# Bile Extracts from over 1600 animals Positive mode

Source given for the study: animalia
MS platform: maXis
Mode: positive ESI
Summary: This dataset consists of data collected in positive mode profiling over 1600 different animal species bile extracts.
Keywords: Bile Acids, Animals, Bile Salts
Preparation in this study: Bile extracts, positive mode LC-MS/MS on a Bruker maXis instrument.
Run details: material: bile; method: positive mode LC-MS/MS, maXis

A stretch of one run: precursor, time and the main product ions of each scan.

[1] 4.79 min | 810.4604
399.321,0.195 400.327,0.097 417.244,0.072 417.330,1.000 418.335,0.279
419.353,0.067 435.332,0.040 453.359,0.051 464.291,0.046 470.377,0.118
471.378,0.048 475.241,0.040 475.334,0.638 476.294,0.047 476.339,0.276
477.349,0.045 478.260,0.055 479.267,0.041 497.242,0.074 497.289,0.224
498.292,0.072 499.303,0.049 502.301,0.054 504.317,0.151 520.308,0.052
522.273,0.041 522.331,0.079 555.292,0.115

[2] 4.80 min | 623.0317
125.987,0.047 269.935,0.043 287.945,0.045 289.942,0.054 290.927,0.039
309.952,0.037 329.959,0.046 331.954,0.129 333.950,0.037 349.958,0.039
351.960,0.084 353.954,0.046 373.960,0.061 391.977,0.040 393.969,0.220
395.963,0.042 413.976,0.164 415.971,0.147 455.986,0.188 457.980,0.061
475.994,0.228 477.989,0.376 478.991,0.059 540.005,1.000 541.007,0.129
558.017,0.343 559.023,0.040 623.032,0.998

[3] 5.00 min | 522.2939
105.062,0.149 121.097,0.145 126.018,0.530 133.099,0.147 145.099,0.242
148.000,1.000 149.130,0.182 159.116,0.344 161.129,0.221 185.130,0.209
187.146,0.224 189.159,0.153 199.015,0.316 199.146,0.166 201.167,0.247
213.158,0.198 215.178,0.181 225.162,0.167 231.169,0.220 236.057,0.188
251.176,0.147 253.197,0.187 267.173,0.149 321.254,0.341 349.287,0.168
486.257,0.666 487.261,0.276 502.297,0.292

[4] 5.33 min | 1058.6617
201.161,0.014 356.188,0.011 381.314,0.019 383.329,0.020 441.334,0.041
442.339,0.013 459.343,0.043 460.342,0.014 463.289,0.010 481.296,0.024
504.314,0.070 505.317,0.026 506.328,1.000 507.331,0.298 508.331,0.090
509.333,0.018 522.325,0.014 524.340,0.103 525.342,0.036 539.303,0.021
542.352,0.018 564.332,0.018

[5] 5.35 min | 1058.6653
330.173,0.010 381.313,0.024 383.334,0.016 441.332,0.039 442.339,0.013
459.345,0.036 460.346,0.011 463.288,0.011 481.299,0.023 504.315,0.078
505.312,0.022 506.328,1.000 507.332,0.307 508.332,0.091 509.332,0.015
522.322,0.016 524.339,0.107 525.343,0.030 526.342,0.010 539.301,0.015
542.351,0.013 564.333,0.018

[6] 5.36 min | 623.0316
125.988,0.039 245.935,0.040 269.934,0.040 287.946,0.048 289.941,0.067
290.931,0.035 291.939,0.043 329.958,0.036 331.950,0.094 333.950,0.034
351.960,0.090 353.958,0.050 391.977,0.038 393.970,0.226 395.964,0.042
411.979,0.037 413.974,0.141 415.973,0.138 455.986,0.204 457.979,0.049
475.995,0.199 477.989,0.362 478.984,0.054 540.005,0.920 541.005,0.098
558.018,0.347 559.017,0.049 623.031,1.000

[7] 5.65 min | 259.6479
95.078,0.128 107.083,0.160 108.008,0.208 119.080,0.140 121.091,0.086
125.985,0.076 126.016,1.000 127.023,0.119 128.012,0.106 131.075,0.120
133.095,0.505 147.114,0.091 157.101,0.124 159.109,0.133 161.088,0.129
161.135,0.094 167.070,0.075 173.087,0.192 175.140,0.164 176.139,0.084
183.108,0.076 187.110,0.112 197.131,0.093 213.127,0.093 227.143,0.110
239.147,0.084 239.177,0.138 251.180,0.078

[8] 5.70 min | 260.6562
97.057,0.041 105.064,0.089 107.080,0.059 108.004,0.086 109.096,0.084
119.083,0.088 126.017,1.000 128.014,0.083 133.097,0.875 134.102,0.077
145.096,0.058 147.111,0.142 149.094,0.070 157.098,0.073 159.076,0.057
159.115,0.049 161.094,0.133 161.131,0.089 173.093,0.216 173.132,0.052
174.100,0.045 175.109,0.143 175.145,0.094 183.116,0.045 185.128,0.046
201.126,0.041 211.148,0.072 227.142,0.051

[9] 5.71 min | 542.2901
104.102,0.021 124.997,0.061 133.094,0.020 148.000,0.920 149.000,0.027
149.981,0.016 149.999,0.027 159.113,0.022 183.999,0.020 184.070,1.000
185.073,0.062 185.129,0.016 201.161,0.024 215.174,0.025 381.305,0.022
414.274,0.038 415.269,0.025 416.219,0.016 416.294,0.212 417.275,0.266
418.279,0.091 435.286,0.024 438.336,0.022 442.330,0.017 460.305,0.019
506.342,0.024 540.276,0.032 542.289,0.420

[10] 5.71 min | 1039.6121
126.016,0.022 269.190,0.022 297.214,0.014 365.285,0.015 367.297,0.016
377.279,0.043 378.282,0.024 384.219,0.024 393.275,0.024 395.292,0.139
396.295,0.037 397.296,0.014 481.230,0.029 486.264,0.017 502.297,0.143
503.297,0.061 504.280,0.021 518.291,0.106 519.291,0.041 520.307,1.000
521.311,0.345 522.304,0.099 523.308,0.032 524.275,0.080 525.283,0.018
542.290,0.060 543.296,0.014 564.264,0.015

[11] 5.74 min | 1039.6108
184.068,0.018 250.110,0.018 271.204,0.018 367.288,0.021 377.284,0.076
384.214,0.019 385.275,0.022 393.279,0.032 395.288,0.156 396.294,0.056
481.233,0.063 486.262,0.021 502.298,0.169 503.306,0.048 504.286,0.037
505.295,0.018 518.293,0.088 519.279,0.033 520.308,1.000 521.314,0.308
522.304,0.111 524.272,0.136 525.265,0.039 526.299,0.024 542.296,0.061
543.301,0.038 564.266,0.027 565.276,0.023

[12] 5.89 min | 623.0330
125.986,0.047 269.940,0.044 287.948,0.068 289.950,0.070 290.926,0.057
291.937,0.040 311.946,0.059 329.957,0.059 331.955,0.094 333.952,0.049
351.963,0.078 353.944,0.062 373.967,0.067 393.973,0.160 395.967,0.047
413.973,0.164 415.974,0.120 416.966,0.047 455.985,0.175 457.979,0.077
475.988,0.232 477.907,0.040 477.989,0.400 540.007,1.000 541.007,0.097
558.020,0.291 559.014,0.046 623.033,0.845

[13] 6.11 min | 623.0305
184.068,0.052 247.932,0.062 269.936,0.058 289.942,0.086 291.937,0.047
292.927,0.042 311.952,0.054 329.954,0.062 331.952,0.122 333.950,0.053
351.966,0.097 353.956,0.055 373.960,0.065 391.976,0.049 393.969,0.218
395.963,0.044 413.975,0.104 414.961,0.053 415.973,0.114 455.985,0.203
457.973,0.056 475.993,0.196 477.987,0.446 478.986,0.071 540.004,1.000
541.008,0.142 558.012,0.295 623.031,0.917

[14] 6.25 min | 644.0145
133.075,0.033 149.018,0.309 149.050,0.034 154.917,0.035 171.096,0.043
184.069,0.047 197.137,0.030 199.057,0.033 205.082,0.076 213.983,0.039
245.077,0.079 277.133,0.046 278.153,0.031 299.126,0.138 313.104,0.051
329.223,0.047 331.224,0.049 335.102,1.000 336.096,0.038 337.097,0.034
341.295,0.035 349.064,0.030 363.272,0.031 526.286,0.048 540.223,0.038
546.183,0.032 556.379,0.043 622.029,0.038

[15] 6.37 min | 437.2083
145.094,0.065 149.022,0.132 157.079,0.084 185.132,0.075 195.012,0.089
204.007,0.098 222.997,0.140 240.998,0.254 259.006,0.074 261.041,0.077
265.065,0.082 271.051,0.162 271.084,0.166 293.213,0.085 297.064,1.000
298.066,0.204 301.139,0.277 315.074,0.410 337.135,0.083 353.127,0.215
371.001,0.240 371.141,0.089 376.139,0.099 381.305,0.078 389.018,0.107
409.184,0.263 427.067,0.194 427.189,0.071

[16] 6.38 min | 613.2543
149.019,0.284 150.019,0.018 167.034,0.023 173.103,0.013 184.059,0.013
204.065,0.012 205.081,0.027 245.074,0.065 277.144,0.142 278.142,0.020
299.124,0.336 300.127,0.080 301.139,1.000 302.141,0.165 303.124,0.018
303.146,0.020 333.241,0.013 335.100,0.568 335.213,0.015 336.102,0.121
337.096,0.182 338.065,0.018 338.101,0.021 342.171,0.013 487.273,0.020
543.283,0.013 546.291,0.013 546.356,0.024

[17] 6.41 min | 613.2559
104.102,0.021 149.021,0.237 150.016,0.032 184.065,0.031 203.071,0.034
205.078,0.057 206.126,0.025 245.071,0.032 277.143,0.115 291.978,0.023
299.011,0.021 299.123,0.362 300.126,0.112 301.138,1.000 302.141,0.124
333.195,0.022 335.028,0.038 335.102,0.549 336.096,0.107 337.099,0.210
338.110,0.034 341.309,0.022 342.164,0.022 381.319,0.023 446.078,0.023
487.259,0.080 488.290,0.036 546.360,0.038

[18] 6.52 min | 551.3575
104.076,0.022 104.102,0.055 105.101,0.021 124.995,0.029 126.097,0.013
127.026,0.013 184.070,0.496 185.072,0.013 199.097,0.015 207.996,0.027
214.091,0.012 215.090,0.013 239.184,0.016 258.103,0.019 259.102,0.014
271.157,0.018 287.143,0.021 301.138,0.029 331.181,0.014 337.210,0.024
341.305,0.028 342.310,0.018 367.332,0.015 444.243,0.025 461.270,0.024
464.271,0.015 465.257,0.013 551.355,1.000

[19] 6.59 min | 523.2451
104.102,0.190 105.062,0.021 124.994,0.053 142.935,0.652 144.929,0.018
148.003,0.052 155.003,0.024 160.947,0.024 163.009,0.017 163.148,0.024
167.052,0.018 171.116,0.021 173.024,0.027 173.093,0.017 184.071,1.000
185.076,0.060 189.119,0.024 245.076,0.023 258.107,0.019 301.138,0.018
341.258,0.021 341.305,0.159 342.315,0.034 354.283,0.022 486.265,0.076
487.248,0.023 506.360,0.054 523.247,0.491

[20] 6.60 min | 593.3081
118.032,0.016 121.032,0.016 142.930,0.023 144.931,0.018 145.091,0.022
147.079,0.026 171.000,0.029 212.021,0.018 245.080,0.217 247.202,0.034
257.226,0.016 291.233,0.023 301.137,0.349 302.104,0.018 302.143,0.064
313.213,0.020 315.158,0.504 315.228,1.000 316.161,0.091 316.234,0.207
317.179,0.017 318.124,0.017 319.226,0.020 412.378,0.021 523.178,0.019
523.241,0.063 524.258,0.035 525.242,0.031

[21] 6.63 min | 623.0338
125.986,0.057 184.069,0.065 269.940,0.044 283.011,0.107 287.949,0.055
289.934,0.114 301.142,0.046 329.960,0.044 331.949,0.152 341.305,0.095
351.958,0.092 353.951,0.045 393.970,0.257 411.980,0.051 413.971,0.144
415.968,0.127 443.250,0.052 455.990,0.202 456.981,0.059 457.985,0.066
475.992,0.258 477.991,0.428 478.990,0.058 540.005,1.000 541.013,0.138
558.020,0.358 559.018,0.048 623.032,0.825

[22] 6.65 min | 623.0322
184.073,0.080 203.047,0.078 265.001,0.053 283.021,0.197 289.941,0.066
292.926,0.060 301.142,0.074 327.078,0.088 329.946,0.054 331.947,0.085
341.300,0.134 351.959,0.087 391.974,0.067 393.970,0.198 395.962,0.060
413.975,0.185 415.975,0.181 443.244,0.100 455.985,0.137 457.982,0.081
461.268,0.061 475.990,0.289 477.986,0.331 478.984,0.059 540.005,1.000
541.004,0.086 558.017,0.324 623.032,0.820

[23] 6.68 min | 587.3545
117.052,0.013 142.930,0.012 149.021,0.021 155.012,0.012 158.958,0.011
165.089,0.012 177.101,0.014 184.068,0.020 191.117,0.012 215.176,0.013
221.143,0.017 233.105,0.012 248.972,0.013 263.114,0.012 300.055,0.012
301.052,0.024 301.139,1.000 302.067,0.016 302.140,0.200 303.127,0.015
309.201,0.575 310.204,0.101 311.211,0.018 319.123,0.014 419.043,0.012
530.315,0.012

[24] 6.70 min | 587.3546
117.049,0.025 137.056,0.023 149.019,0.052 149.100,0.024 165.080,0.026
184.066,0.039 250.058,0.025 259.183,0.023 301.138,1.000 302.113,0.027
302.142,0.221 303.121,0.036 303.150,0.040 309.128,0.031 309.202,0.712
310.209,0.139 311.208,0.038 356.967,0.023 523.257,0.037 530.299,0.027
585.227,0.024

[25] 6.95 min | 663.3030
184.073,0.444 215.128,0.049 217.157,0.053 273.026,0.474 274.034,0.083
301.139,1.000 302.142,0.188 337.105,0.109 339.247,0.074 365.210,0.051
385.152,0.185 387.122,0.055 602.375,0.049

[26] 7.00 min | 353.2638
124.993,0.096 141.008,0.062 149.009,0.062 149.058,0.058 184.070,1.000
217.184,0.053 264.266,0.513 265.234,0.103 265.268,0.085 266.242,0.058
304.995,0.058

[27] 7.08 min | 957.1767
149.020,0.021 245.011,0.042 245.076,0.019 247.008,0.033 277.140,0.013
299.123,0.115 300.127,0.020 489.082,1.000 490.085,0.246 491.080,0.644
492.083,0.138 493.077,0.092 494.081,0.015

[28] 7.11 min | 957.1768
149.020,0.027 245.010,0.056 245.076,0.031 247.007,0.045 277.142,0.018
299.123,0.138 300.127,0.022 489.082,1.000 490.086,0.256 491.080,0.647
492.082,0.141 493.079,0.085 494.082,0.017

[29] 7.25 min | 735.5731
124.987,0.034 146.981,0.031 184.016,0.032 184.070,0.737 185.074,0.066
186.062,0.027 186.080,0.037 316.104,0.025 317.276,0.023 341.197,0.025
349.201,0.023 379.160,0.042 379.279,1.000 380.279,0.167 381.281,0.100
697.376,0.023

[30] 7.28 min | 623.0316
125.985,0.050 204.976,0.048 269.936,0.083 289.943,0.137 290.926,0.049
292.919,0.043 301.140,0.046 331.956,0.111 333.953,0.059 351.961,0.072
352.934,0.045 353.941,0.044 393.968,0.297 395.962,0.045 413.967,0.078
415.967,0.109 416.963,0.054 455.988,0.287 457.981,0.058 475.997,0.231
477.869,0.050 477.989,0.397 478.982,0.071 539.889,0.064 540.007,1.000
541.011,0.145 558.021,0.261 623.033,0.787

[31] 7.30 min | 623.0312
125.987,0.053 204.971,0.054 289.944,0.053 290.925,0.068 301.144,0.075
311.944,0.071 331.956,0.130 349.959,0.058 351.954,0.128 353.958,0.083
371.958,0.057 373.970,0.060 393.966,0.236 413.973,0.220 414.957,0.058
415.972,0.160 416.957,0.061 455.986,0.271 457.988,0.057 475.996,0.266
477.989,0.534 478.969,0.063 539.901,0.056 540.007,0.880 541.005,0.197
558.016,0.355 559.029,0.071 623.032,1.000

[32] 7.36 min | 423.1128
121.005,0.019 121.024,0.019 148.937,0.013 149.020,1.000 150.025,0.050
155.006,0.018 158.971,0.508 159.981,0.025 160.969,0.220 161.978,0.016
167.027,0.025 172.956,0.025 172.991,0.112 173.025,0.014 174.988,0.080
189.004,0.014 201.023,0.047 203.019,0.029 214.029,0.016 248.992,0.025
256.997,0.018 292.895,0.013 292.975,0.085 293.980,0.031 294.973,0.067
310.986,0.018 367.348,0.014 421.228,0.015

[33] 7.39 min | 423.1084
148.992,0.013 149.018,0.114 158.973,0.084 160.968,0.040 172.954,0.014
186.021,0.030 203.019,0.012 214.006,0.012 248.986,0.097 249.990,0.013
250.981,0.064 256.996,0.020 264.977,0.016 266.983,0.010 274.977,0.013
292.975,1.000 293.979,0.160 294.973,0.509 295.975,0.056 310.984,0.030
312.952,0.011 312.985,0.019 336.002,0.013

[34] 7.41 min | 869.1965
184.071,0.014 245.073,0.014 294.976,0.019 296.968,0.013 445.091,1.000
446.096,0.252 447.090,0.753 448.093,0.155 449.089,0.090 450.081,0.015
486.106,0.012 488.126,0.015 808.587,0.012

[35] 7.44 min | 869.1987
111.107,0.066 146.976,0.210 149.015,0.137 184.070,0.388 199.035,0.051
245.070,0.063 279.034,0.058 301.217,0.055 444.975,0.063 445.092,1.000
446.009,0.075 446.097,0.409 447.088,0.653 448.090,0.273 449.080,0.207
463.202,0.059 489.086,0.058 625.471,0.076 625.514,0.111 626.522,0.086
749.505,0.210 801.543,0.060 808.499,0.107 808.584,0.207 809.581,0.145
809.611,0.148 810.549,0.058 866.577,0.053

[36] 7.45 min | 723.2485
121.100,0.061 146.979,0.186 166.158,0.057 184.025,0.069 184.069,1.000
185.076,0.154 186.051,0.057 186.076,0.058 264.270,0.067 301.034,0.052
301.078,0.054 301.138,0.654 301.208,0.092 302.129,0.148 390.090,0.054
444.992,0.056 445.097,0.445 446.096,0.143 447.067,0.179 448.097,0.068
449.079,0.058 541.371,0.077 542.379,0.056 542.489,0.413 543.496,0.098
666.476,0.205 667.477,0.080 721.616,0.057

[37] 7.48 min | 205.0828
111.039,0.026 120.989,0.033 121.023,0.248 122.026,0.035 149.018,1.000
150.020,0.135 151.029,0.031 167.027,0.023

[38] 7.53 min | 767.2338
149.019,1.000 150.024,0.065 164.001,0.023 167.036,0.033 174.946,0.018
184.072,0.105 185.070,0.025 205.082,0.094 245.077,0.098 267.266,0.017
299.081,0.013 299.128,0.098 300.114,0.013 341.292,0.016 416.928,0.013
416.974,0.019 417.024,0.096 418.015,0.024 419.024,0.079 420.027,0.016
489.082,0.177 490.075,0.051 491.081,0.089 492.074,0.020 627.531,0.030
628.485,0.012 628.545,0.014 765.210,0.023

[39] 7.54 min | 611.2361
149.019,0.233 159.079,0.117 203.068,0.546 204.070,0.076 221.075,0.060
277.142,0.027 327.225,0.132 328.220,0.029 333.207,0.035 351.085,0.111
352.086,0.031 353.161,0.052 355.187,0.034 371.183,0.050 373.193,0.179
447.138,0.113 448.143,0.035 465.110,0.028 465.157,0.070 466.156,0.031
519.195,0.090 521.215,0.533 522.217,0.118 555.171,0.029 575.259,1.000
576.262,0.311 577.263,0.050 611.237,0.855

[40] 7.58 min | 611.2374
149.020,0.243 150.022,0.035 159.076,0.101 177.088,0.028 201.049,0.030
203.068,0.671 204.069,0.067 221.077,0.075 317.135,0.027 327.223,0.256
328.226,0.082 351.086,0.103 353.167,0.037 355.190,0.030 371.182,0.038
373.198,0.154 374.204,0.038 447.142,0.155 448.151,0.033 465.141,0.039
519.197,0.063 520.211,0.025 521.215,0.328 522.217,0.114 575.260,1.000
576.265,0.302 577.265,0.085 611.238,0.713

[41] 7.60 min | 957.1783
149.019,1.000 150.022,0.075 167.032,0.052 172.941,0.022 174.948,0.018
184.071,0.084 204.085,0.021 205.082,0.108 245.074,0.115 246.074,0.019
299.070,0.028 299.122,0.090 300.100,0.018 300.127,0.018 416.917,0.021
417.028,0.299 418.028,0.069 419.025,0.159 420.020,0.053 489.083,0.462
490.002,0.019 490.088,0.133 490.983,0.034 491.080,0.339 492.084,0.134
493.017,0.021 493.070,0.038 531.027,0.019

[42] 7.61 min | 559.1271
149.020,0.047 150.026,0.015 159.074,0.017 203.069,0.043 204.071,0.030
223.060,0.037 224.062,0.021 225.042,0.060 226.043,0.027 227.041,0.033
228.038,0.012 285.007,0.023 286.006,0.014 287.002,0.018 288.010,0.014
299.065,0.025 300.056,0.025 301.060,0.041 302.061,0.019 305.008,0.009
306.022,0.011 355.058,0.014 356.069,0.011 357.071,0.050 358.060,0.019
360.070,0.009 375.075,0.010 559.130,1.000

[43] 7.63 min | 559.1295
149.019,0.385 150.022,0.133 151.021,0.026 159.076,0.189 160.082,0.115
161.019,0.024 175.034,0.030 176.038,0.017 177.092,0.018 203.068,0.520
204.071,0.295 205.072,0.044 223.061,0.039 224.060,0.028 225.052,0.028
226.040,0.022 227.039,0.031 286.008,0.017 287.004,0.038 291.161,0.018
299.058,0.025 300.055,0.021 301.062,0.033 352.086,0.032 356.063,0.022
357.068,0.041 358.073,0.017 559.131,1.000

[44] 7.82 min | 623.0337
184.072,0.061 264.263,0.055 269.929,0.046 289.928,0.077 290.925,0.049
291.928,0.051 309.956,0.047 331.951,0.161 333.951,0.050 351.963,0.098
353.949,0.063 371.966,0.051 391.974,0.072 393.960,0.146 413.978,0.167
414.955,0.056 415.974,0.173 416.960,0.056 455.984,0.216 457.984,0.119
475.995,0.317 477.982,0.349 478.972,0.055 496.009,0.069 540.003,1.000
541.011,0.138 558.018,0.381 623.033,0.814

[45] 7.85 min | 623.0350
125.984,0.066 204.968,0.056 264.273,0.054 269.935,0.081 290.924,0.080
291.930,0.056 329.960,0.062 331.950,0.134 349.965,0.061 351.952,0.053
353.942,0.057 354.932,0.045 373.966,0.055 393.971,0.267 411.980,0.048
413.973,0.134 415.976,0.188 455.980,0.175 457.984,0.074 475.943,0.055
475.991,0.184 476.990,0.048 477.987,0.356 478.975,0.081 496.004,0.047
540.003,1.000 541.014,0.112 558.010,0.299

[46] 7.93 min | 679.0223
149.020,0.445 172.953,0.490 173.951,0.049 174.949,0.266 184.070,0.365
189.014,0.052 190.963,0.535 192.960,0.316 194.959,0.050 245.011,1.000
246.015,0.204 247.006,0.645 248.014,0.133 249.004,0.060 285.005,0.084
297.106,0.061 417.029,0.050 433.025,0.122 435.022,0.134 487.064,0.090
489.071,0.050 604.970,0.144 605.973,0.043 606.963,0.236 607.976,0.068
608.941,0.089 677.028,0.060 679.016,0.067

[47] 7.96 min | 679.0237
104.097,0.017 124.971,0.016 124.995,0.015 149.020,0.166 150.030,0.023
172.949,0.078 174.947,0.120 184.071,1.000 185.038,0.016 185.066,0.043
186.071,0.031 190.964,0.123 192.962,0.027 203.069,0.018 245.011,0.204
245.991,0.022 246.014,0.019 247.005,0.129 248.015,0.030 249.007,0.021
297.110,0.016 433.003,0.026 604.970,0.028 606.962,0.064 607.908,0.023
607.952,0.018 677.011,0.031 677.427,0.021

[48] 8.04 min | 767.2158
149.019,0.417 150.020,0.049 184.070,0.894 185.071,0.129 186.074,0.059
203.065,0.274 221.081,0.081 245.011,0.120 247.004,0.105 277.142,0.049
341.305,0.068 351.083,0.088 353.172,0.048 373.195,0.075 447.132,0.076
489.088,0.147 491.081,0.077 519.201,0.067 521.132,0.073 521.210,0.348
522.203,0.071 575.260,0.645 576.266,0.185 577.262,0.051 627.537,0.099
765.066,0.060 765.217,1.000 767.220,0.663

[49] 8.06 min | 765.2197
149.019,0.100 184.069,1.000 185.073,0.114 186.067,0.021 190.963,0.025
203.066,0.124 221.079,0.014 245.007,0.043 247.005,0.030 277.140,0.031
351.080,0.035 353.172,0.016 373.193,0.036 447.135,0.047 448.150,0.013
489.082,0.037 491.082,0.023 521.215,0.102 522.215,0.028 543.131,0.023
575.255,0.212 576.203,0.014 576.267,0.087 577.257,0.013 627.533,0.030
709.140,0.015 762.597,0.013 765.220,0.344

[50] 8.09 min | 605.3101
109.098,0.013 123.122,0.011 165.071,0.015 165.094,0.013 184.077,0.014
431.225,0.011 504.220,0.016 504.256,0.030 505.245,0.015 545.262,0.024
563.101,0.017 563.142,0.036 563.264,1.000 563.368,0.013 564.267,0.421
565.268,0.092 605.311,0.896

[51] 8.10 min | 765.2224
124.994,0.017 149.019,0.107 164.008,0.015 184.071,1.000 185.071,0.120
186.073,0.023 201.056,0.013 203.067,0.083 245.015,0.028 247.011,0.020
277.125,0.015 299.120,0.013 373.193,0.013 447.140,0.016 489.081,0.050
490.084,0.014 491.079,0.012 519.176,0.013 521.175,0.013 521.216,0.045
522.210,0.016 543.135,0.014 575.262,0.177 576.264,0.048 577.268,0.018
762.591,0.017 763.195,0.011 765.219,0.180
